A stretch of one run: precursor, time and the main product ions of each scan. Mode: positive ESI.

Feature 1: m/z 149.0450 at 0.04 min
#Product m/z	intensity (%)
91.0580	100
149.0444	62
93.0374	51
73.0477	47
115.9701	33
121.0286	31
75.0267	28
79.9495	18
138.9860	13
116.9665	12
121.0389	8

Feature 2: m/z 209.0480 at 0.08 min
#Product m/z	intensity (%)
203.9386	100
209.0473	30
143.9647	19
113.4204	14
78.2666	14
82.7213	13
66.1965	13
103.6180	12
57.3827	12

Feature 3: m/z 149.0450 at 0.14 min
#Product m/z	intensity (%)
91.0578	100
149.0445	51
73.0475	41
93.0373	36
121.0285	27
115.9701	26
75.0269	22
138.9864	16
116.9663	11
65.0394	9

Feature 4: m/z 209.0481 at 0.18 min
#Product m/z	intensity (%)
203.9388	100
185.9274	26
209.0466	17
96.3794	15
177.5416	14
50.6868	13
66.5785	13
138.6929	13
50.7778	13

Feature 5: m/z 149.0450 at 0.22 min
#Product m/z	intensity (%)
91.0579	100
93.0371	46
73.0475	45
149.0443	44
121.0287	34
116.9665	25
75.0269	25
115.9700	23
79.9494	12
65.0393	12
133.0138	10
120.9776	10
121.0661	9
131.0109	8

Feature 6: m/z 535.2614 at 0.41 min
#Product m/z	intensity (%)
215.1394	100
70.0658	92
217.1185	23
209.0926	11
239.1028	9
257.1129	7
267.0979	6
72.0816	6
74.0604	5
285.1089	5
237.0880	4
169.1342	4
171.1138	4
481.2260	4
303.3472	3
191.0819	3
155.0832	3
86.0971	3
173.0916	3
141.0659	3
255.1338	3
75.0583	3
84.0811	3
84.0455	3
96.0443	3
131.0821	3
174.0769	3
250.0801	3

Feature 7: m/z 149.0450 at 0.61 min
#Product m/z	intensity (%)
91.0581	100
73.0476	59
149.0452	58
93.0373	49
121.0286	30
75.0267	22
133.0145	14
65.0392	12
85.0482	11
121.0387	10
61.8982	10
64.0512	9

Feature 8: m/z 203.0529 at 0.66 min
#Product m/z	intensity (%)
203.0526	100
86.0970	60
95.0494	10
132.1023	9

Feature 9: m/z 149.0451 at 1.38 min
#Product m/z	intensity (%)
121.0288	100
91.0580	99
149.0441	60
93.0376	49
73.0474	42
75.0270	31
65.0395	28
121.0390	19
115.9702	19
121.0657	17
116.9666	15
85.1121	9
138.8668	8
56.9645	8

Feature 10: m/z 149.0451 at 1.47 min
#Product m/z	intensity (%)
91.0580	100
121.0287	58
93.0375	51
73.0474	48
149.0445	45
75.0266	25
115.9704	19
65.0393	19
121.0392	17
116.9660	14
133.0142	12
138.9863	10
88.0002	9
101.9591	9
79.9499	9
92.0610	9

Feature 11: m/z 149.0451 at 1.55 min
#Product m/z	intensity (%)
91.0580	100
149.0449	51
121.0286	41
73.0474	34
93.0368	31
75.0270	20
115.9703	14
116.9663	9
132.9024	9
138.9862	9
109.1473	8

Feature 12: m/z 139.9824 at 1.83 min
#Product m/z	intensity (%)
116.9663	100
139.9823	54
80.9457	28
121.0889	27
87.0797	8
98.9561	6
59.0484	6
94.0655	4
86.0717	4
106.0653	3
87.9510	2
117.0320	2

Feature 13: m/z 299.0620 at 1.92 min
#Product m/z	intensity (%)
299.0620	100
218.0020	34
283.0301	20
285.0279	9
266.9980	7
268.9963	7
70.0655	6
60.9613	5
188.8857	5

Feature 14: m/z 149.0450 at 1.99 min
#Product m/z	intensity (%)
91.0580	100
73.0474	51
149.0452	45
93.0369	43
121.0285	40
75.0268	22
121.0391	13
121.0651	13
115.9705	12
137.1055	12
52.9643	8

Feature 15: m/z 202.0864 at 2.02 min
#Product m/z	intensity (%)
184.0758	100
156.0809	50
202.0862	35
129.0701	10
109.9116	1

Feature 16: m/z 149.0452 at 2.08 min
#Product m/z	intensity (%)
91.0581	100
93.0375	53
121.0285	48
149.0451	47
73.0474	44
75.0268	34
115.9703	26
121.0387	14
116.9666	13
65.0391	13

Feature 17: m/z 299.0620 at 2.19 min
#Product m/z	intensity (%)
299.0617	100
217.9494	41
283.0302	21
285.0292	11
86.0970	9
281.0500	6
91.0579	6
293.7348	5

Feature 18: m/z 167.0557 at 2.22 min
#Product m/z	intensity (%)
167.0558	100
121.1015	87
107.0857	60
121.0649	39
121.0841	36
93.0705	34
95.9891	27
72.9745	27
72.0452	25

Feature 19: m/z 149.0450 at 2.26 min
#Product m/z	intensity (%)
91.0581	100
149.0444	59
73.0476	52
93.0368	43
121.0286	40
75.0267	29
115.9700	19
121.0652	11
69.9982	11

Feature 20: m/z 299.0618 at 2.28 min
#Product m/z	intensity (%)
299.0619	100
283.0296	17
285.0285	17
86.0968	7
70.0659	7
140.0707	6
125.9920	5
130.0963	5

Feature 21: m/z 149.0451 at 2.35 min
#Product m/z	intensity (%)
91.0579	100
149.0451	60
93.0373	56
73.0474	53
75.0266	34
121.0286	33
115.9701	27
79.9492	14
121.0393	13
111.0448	12

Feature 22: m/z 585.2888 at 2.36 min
#Product m/z	intensity (%)
585.2898	100
70.0659	14
86.0972	12
72.0817	5
373.8265	5
419.1934	4

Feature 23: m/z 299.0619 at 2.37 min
#Product m/z	intensity (%)
299.0618	100
218.1304	45
283.0301	20
285.0270	16
218.1046	9
266.9992	7
91.0577	7
51.9312	5
163.9614	5

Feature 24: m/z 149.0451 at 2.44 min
#Product m/z	intensity (%)
91.0580	100
149.0447	53
93.0368	49
73.0473	49
121.0285	38
75.0268	34
115.9702	15
138.9862	14
68.0773	12

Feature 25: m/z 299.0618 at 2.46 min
#Product m/z	intensity (%)
299.0614	100
281.0916	26
271.1080	23
283.0315	15
285.0285	9
266.9999	8
111.0442	6
55.9292	5
53.0235	5

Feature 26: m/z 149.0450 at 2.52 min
#Product m/z	intensity (%)
91.0580	100
93.0373	45
149.0448	44
121.0287	38
73.0473	37
75.0266	23
115.9701	20
93.0703	15
121.0389	14

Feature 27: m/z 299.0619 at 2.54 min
#Product m/z	intensity (%)
299.0616	100
283.0297	16
285.0280	8
148.1119	7
70.0657	7
281.0536	7
213.2334	6

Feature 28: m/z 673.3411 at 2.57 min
#Product m/z	intensity (%)
673.3412	100
220.7366	19
70.0656	10
163.6896	6
53.9660	5

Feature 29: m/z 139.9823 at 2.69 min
#Product m/z	intensity (%)
116.9661	100
139.9823	55
80.9456	19
98.9563	6

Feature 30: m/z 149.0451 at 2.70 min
#Product m/z	intensity (%)
91.0579	100
149.0451	51
93.0370	41
73.0474	38
121.0286	35
75.0268	21
65.0393	16
115.9700	15
121.0380	12

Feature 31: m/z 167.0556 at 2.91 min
#Product m/z	intensity (%)
167.0559	100
121.1015	76
107.0859	63
115.9704	53
93.0704	50
113.1189	48
94.9052	47

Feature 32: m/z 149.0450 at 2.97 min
#Product m/z	intensity (%)
91.0579	100
93.0373	46
149.0451	46
73.0473	43
121.0285	42
75.0268	26
121.1019	9
59.9775	9

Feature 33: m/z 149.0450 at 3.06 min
#Product m/z	intensity (%)
91.0581	100
149.0448	61
121.0286	48
93.0370	45
73.0473	43
75.0268	16
115.9702	14
121.0655	13
62.0871	10
65.0393	9

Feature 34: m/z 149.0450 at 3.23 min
#Product m/z	intensity (%)
91.0580	100
149.0450	74
93.0369	56
73.0474	47
121.0288	37
75.0267	34
115.9696	22
103.9096	14
137.8343	12
121.0390	12
97.9978	12

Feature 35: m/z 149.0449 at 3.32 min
#Product m/z	intensity (%)
91.0580	100
121.0289	53
149.0452	49
73.0474	48
93.0368	42
75.0266	23
65.0390	15
121.0379	12
118.1402	10

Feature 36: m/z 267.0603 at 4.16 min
#Product m/z	intensity (%)
62.9825	100
267.0606	26
224.2686	8
138.8899	4

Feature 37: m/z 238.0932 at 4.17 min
#Product m/z	intensity (%)
57.0706	100
116.0533	98
172.1155	59
238.0930	47
59.9910	32
146.0634	19
80.9470	10
104.0169	9
90.0008	5

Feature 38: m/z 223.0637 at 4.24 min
#Product m/z	intensity (%)
149.0234	100
223.0632	28
57.0707	14
91.0577	11
209.0121	9
207.0328	7
73.0474	6
177.1291	4
83.0856	3
77.9575	3

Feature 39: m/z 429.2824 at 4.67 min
#Product m/z	intensity (%)
429.2822	100
387.2345	12
119.0857	12
133.0648	8
270.9602	4
70.0657	4
61.0232	3

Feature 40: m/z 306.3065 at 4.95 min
#Product m/z	intensity (%)
306.3065	100
92.0581	44
91.0547	41
58.0659	26
213.2408	19
214.2441	18
59.0692	10
93.0614	8
212.2375	3

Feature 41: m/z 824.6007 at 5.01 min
#Product m/z	intensity (%)
376.2596	100
74.0971	76
449.3486	30
302.1851	4
224.2757	3
394.2671	3
293.1858	2
376.3061	2
94.0616	1
143.1469	1

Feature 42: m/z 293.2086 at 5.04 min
#Product m/z	intensity (%)
293.2116	100
57.0707	23
224.2744	12
149.0233	12
251.0456	6
209.1281	6
81.0708	5
254.8029	5
177.1882	4
57.0732	4

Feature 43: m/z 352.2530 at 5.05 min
#Product m/z	intensity (%)
280.3001	100
316.2766	56
352.2535	28
219.8680	8
60.0814	4
74.0971	3
69.0704	2
303.3307	2
316.3195	2
137.0488	1

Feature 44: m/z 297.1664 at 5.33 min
#Product m/z	intensity (%)
172.1157	100
116.0533	78
57.0706	62
283.0308	22
59.9910	22
91.0577	7
214.9949	6
281.0526	5
266.9991	5
81.0704	5
220.0829	5
151.0558	5
94.1264	5

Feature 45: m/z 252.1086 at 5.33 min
#Product m/z	intensity (%)
116.0531	100
57.0706	98
172.1157	52
59.9910	32
222.2806	11
140.1438	8
102.9029	4
109.0852	4
113.1172	3

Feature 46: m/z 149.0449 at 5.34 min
#Product m/z	intensity (%)
91.0579	100
121.0286	72
149.0448	56
73.0473	51
75.0266	46
93.0367	41
65.0392	31
121.0374	13

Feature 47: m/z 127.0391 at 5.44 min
#Product m/z	intensity (%)
127.0392	100
55.0184	14
71.0497	13
99.0442	9
81.0342	7
109.0279	7
118.9673	7
86.0970	6

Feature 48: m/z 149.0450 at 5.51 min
#Product m/z	intensity (%)
91.0581	100
121.0289	55
149.0451	41
93.0369	35
73.0476	31
75.0264	21
65.0393	16
121.0381	14
121.1010	14
107.0859	12
107.8586	11

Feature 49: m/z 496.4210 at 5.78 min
#Product m/z	intensity (%)
74.0971	100
89.0603	95
222.1994	83
184.0731	65
104.1077	47
57.0708	45
85.1020	33
59.0500	30
133.0865	28

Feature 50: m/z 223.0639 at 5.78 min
#Product m/z	intensity (%)
220.2048	100
91.0579	50
223.0614	23
77.0879	20
91.8613	19
216.1885	17

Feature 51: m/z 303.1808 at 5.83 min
#Product m/z	intensity (%)
167.9739	100
165.9781	56
166.9809	6
185.9849	5
257.2266	5
69.0704	4
179.8731	4
285.2225	3
63.0273	3

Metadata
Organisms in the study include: Botrytis cinerea, Bacillus subtilis
Acquired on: Q Exactive HF
Study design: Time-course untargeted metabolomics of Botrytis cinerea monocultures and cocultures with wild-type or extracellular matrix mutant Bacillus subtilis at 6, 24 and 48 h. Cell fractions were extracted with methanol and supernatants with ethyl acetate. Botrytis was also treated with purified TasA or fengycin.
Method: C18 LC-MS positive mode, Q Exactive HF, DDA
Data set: Botrytis-Bacillus - Interaction
Tags: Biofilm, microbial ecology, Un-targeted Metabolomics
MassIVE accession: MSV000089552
